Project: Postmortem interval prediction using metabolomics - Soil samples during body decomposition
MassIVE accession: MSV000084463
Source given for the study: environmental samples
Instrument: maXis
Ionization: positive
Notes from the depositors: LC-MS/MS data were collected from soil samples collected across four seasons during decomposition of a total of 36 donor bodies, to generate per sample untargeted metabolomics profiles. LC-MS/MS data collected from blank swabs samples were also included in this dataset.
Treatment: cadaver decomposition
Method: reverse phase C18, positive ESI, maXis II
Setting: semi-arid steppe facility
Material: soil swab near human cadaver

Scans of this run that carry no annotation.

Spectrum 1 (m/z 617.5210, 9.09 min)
mass  norm. int.
93.0699  17
141.1355  12
149.0931  12
170.1775  12
183.1470  14
233.2325  12
321.2808  76
322.2912  15
323.2901  27
324.2972  12
337.2760  100
338.2672  28
365.3002  15
565.0628  12
615.4193  20
615.4509  29
615.4830  16
617.5151  57

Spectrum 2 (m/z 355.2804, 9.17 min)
mass  norm. int.
89.0771  24
123.0862  18
139.0712  22
161.1318  22
277.1099  19
338.3409  16
353.2650  16
355.2829  100

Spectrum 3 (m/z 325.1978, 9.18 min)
mass  norm. int.
124.0812  20
208.1017  19
222.1189  17
261.8895  20
267.1497  15
323.1857  16
325.1949  100

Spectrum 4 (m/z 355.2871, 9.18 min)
mass  norm. int.
222.0488  18
296.2094  11
299.2698  9
335.2339  13
336.2009  11
336.2809  5
338.2775  10
355.2830  100

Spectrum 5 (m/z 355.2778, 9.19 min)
mass  norm. int.
117.0956  8
123.1231  13
135.0714  11
163.0887  23
172.1504  7
279.2315  8
337.2352  7
355.2747  100

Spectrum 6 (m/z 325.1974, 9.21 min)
mass  norm. int.
253.1559  8
269.1264  17
275.1687  14
282.1419  6
307.1995  9
309.2125  16
311.8396  4
323.1856  20
323.3652  5
325.2009  100

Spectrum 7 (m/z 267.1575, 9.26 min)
mass  norm. int.
95.0802  10
155.1102  10
195.1130  15
231.1363  9
250.1502  22
267.1554  100

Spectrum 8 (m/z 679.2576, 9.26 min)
mass  norm. int.
283.2629  49
284.2657  35
293.2204  11
337.0545  8
337.1016  28
365.1363  100
366.1156  6
366.1319  6
367.1491  6
393.2633  9
394.2681  9
675.5004  7
676.4726  20
676.5359  9
676.5931  12
677.5148  12
677.5866  10
677.6182  9

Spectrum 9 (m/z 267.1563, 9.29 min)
mass  norm. int.
97.0941  18
177.1615  16
205.1983  11
223.1903  10
233.1134  11
233.1735  13
249.1502  15
250.1415  20
251.1833  12
267.1531  100

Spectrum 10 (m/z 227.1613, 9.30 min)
mass  norm. int.
105.0734  75
126.1179  39
169.1229  100
173.1327  75
191.1471  51
210.1565  32

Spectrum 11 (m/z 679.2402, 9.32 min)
mass  norm. int.
110.1086  6
233.1702  9
251.1153  6
277.1642  6
283.2624  82
284.2645  20
337.0277  6
337.1014  65
338.1113  16
365.1329  100
366.1400  29
675.4839  9
675.5166  6
676.5082  28
676.5516  8
676.6053  15
677.5063  12
677.5969  7

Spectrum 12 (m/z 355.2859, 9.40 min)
mass  norm. int.
169.0324  13
222.0592  31
233.2057  9
337.2620  8
353.2116  16
353.2758  8
355.2843  100
